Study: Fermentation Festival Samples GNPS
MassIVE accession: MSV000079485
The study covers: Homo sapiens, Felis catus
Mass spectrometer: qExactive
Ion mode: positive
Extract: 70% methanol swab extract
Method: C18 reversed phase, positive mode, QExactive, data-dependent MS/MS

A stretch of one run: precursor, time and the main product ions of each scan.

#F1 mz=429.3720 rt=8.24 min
(429.372 17%)
(219.137 9%)
(205.122 13%)
(191.106 12%)
(185.153 5%)
(177.091 12%)
(175.112 7%)
(165.091 100%)
(163.111 20%)
(149.096 11%)

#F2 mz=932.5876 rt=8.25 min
(413.034 11%)
(395.024 100%)
(367.029 14%)
(349.018 16%)
(323.039 8%)
(321.023 6%)
(305.029 4%)
(277.033 3%)

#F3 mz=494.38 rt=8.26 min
(365.167 4%)
(311.294 13%)
(309.104 4%)
(297.278 100%)
(163.075 99%)
(149.060 13%)
(105.034 36%)

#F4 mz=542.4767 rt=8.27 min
(279.232 59%)
(261.221 21%)
(251.237 33%)
(233.226 11%)
(183.138 100%)
(169.159 12%)
(153.127 18%)
(141.127 14%)
(123.117 9%)
(109.101 11%)

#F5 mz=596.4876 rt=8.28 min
(277.179 18%)
(195.101 100%)
(183.101 30%)
(177.091 14%)
(167.106 50%)
(165.091 14%)
(153.091 21%)
(151.112 25%)
(149.096 20%)
(125.096 17%)

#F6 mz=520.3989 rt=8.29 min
(323.294 100%)
(163.075 97%)
(135.117 3%)
(105.034 33%)

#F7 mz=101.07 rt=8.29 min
(101.114 2%)
(101.108 14%)
(101.079 19%)
(101.071 100%)
(101.035 12%)

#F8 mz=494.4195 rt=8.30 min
(297.278 38%)
(193.122 32%)
(175.112 61%)
(163.075 42%)
(157.101 30%)
(147.117 37%)
(133.101 100%)
(119.086 22%)
(105.070 40%)
(105.034 14%)

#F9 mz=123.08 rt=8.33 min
(123.080 100%)
(120.072 2%)
(118.976 2%)

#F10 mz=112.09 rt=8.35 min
(112.087 100%)
(101.012 1%)
(100.957 3%)

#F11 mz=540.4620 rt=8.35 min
(211.133 51%)
(193.122 100%)
(175.112 96%)
(157.101 24%)
(151.112 20%)
(147.117 33%)
(133.101 69%)
(129.055 24%)
(113.060 44%)
(101.060 54%)

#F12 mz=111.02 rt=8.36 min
(106.015 80%)
(102.956 100%)

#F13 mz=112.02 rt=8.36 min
(100.957 56%)
(100.510 100%)

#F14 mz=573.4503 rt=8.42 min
(573.449 35%)
(317.208 17%)
(289.177 4%)
(261.146 100%)

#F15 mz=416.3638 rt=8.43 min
(416.364 86%)
(373.310 4%)
(205.122 3%)
(191.106 41%)
(177.091 3%)
(164.083 6%)
(152.083 13%)
(151.075 100%)
(150.067 30%)

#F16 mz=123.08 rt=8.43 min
(123.080 100%)
(108.056 3%)

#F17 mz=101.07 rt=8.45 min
(101.108 32%)
(101.079 16%)
(101.071 100%)
(101.035 42%)

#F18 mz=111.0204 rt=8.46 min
(102.957 100%)

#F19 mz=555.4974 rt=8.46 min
(263.237 55%)
(245.226 100%)
(175.148 42%)
(161.132 45%)
(147.117 40%)
(141.127 90%)
(133.101 60%)
(123.117 69%)
(111.117 60%)
(109.101 77%)

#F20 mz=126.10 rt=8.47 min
(126.103 100%)
(111.079 3%)
(109.076 49%)

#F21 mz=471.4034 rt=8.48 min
(459.713 5%)
(447.347 6%)
(424.116 5%)
(182.190 4%)
(135.117 5%)
(135.029 100%)
(117.018 6%)
(113.132 5%)
(107.034 6%)
(104.992 43%)

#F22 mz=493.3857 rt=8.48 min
(493.385 100%)
(381.260 93%)
(269.135 20%)

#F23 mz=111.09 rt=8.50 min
(111.092 100%)
(111.067 3%)
(111.055 2%)
(111.044 1%)
(110.071 5%)

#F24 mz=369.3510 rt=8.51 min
(369.351 100%)
(215.179 24%)
(175.148 35%)
(161.132 87%)
(149.132 33%)
(147.117 97%)
(135.117 62%)
(123.117 25%)
(121.101 23%)
(109.101 56%)

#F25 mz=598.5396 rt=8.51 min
(299.257 46%)
(281.246 41%)
(263.237 75%)
(245.226 100%)
(161.132 45%)
(133.101 48%)
(123.117 46%)
(121.101 42%)
(111.117 60%)
(109.101 66%)

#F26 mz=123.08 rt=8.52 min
(123.079 100%)
(108.056 2%)

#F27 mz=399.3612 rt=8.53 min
(399.361 84%)
(381.351 34%)
(303.304 11%)
(177.127 20%)
(163.148 14%)
(163.111 11%)
(149.132 12%)
(123.080 16%)
(109.101 17%)
(109.065 100%)

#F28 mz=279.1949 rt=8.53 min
(151.111 14%)
(149.096 13%)
(149.023 100%)
(135.117 10%)
(125.096 38%)
(123.117 10%)
(121.101 9%)
(111.080 13%)
(109.101 14%)
(107.086 15%)

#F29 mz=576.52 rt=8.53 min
(320.227 13%)
(319.224 11%)
(227.200 100%)

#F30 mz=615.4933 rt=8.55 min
(615.497 100%)
(321.240 75%)
(317.173 3%)
(303.192 5%)
(303.157 9%)
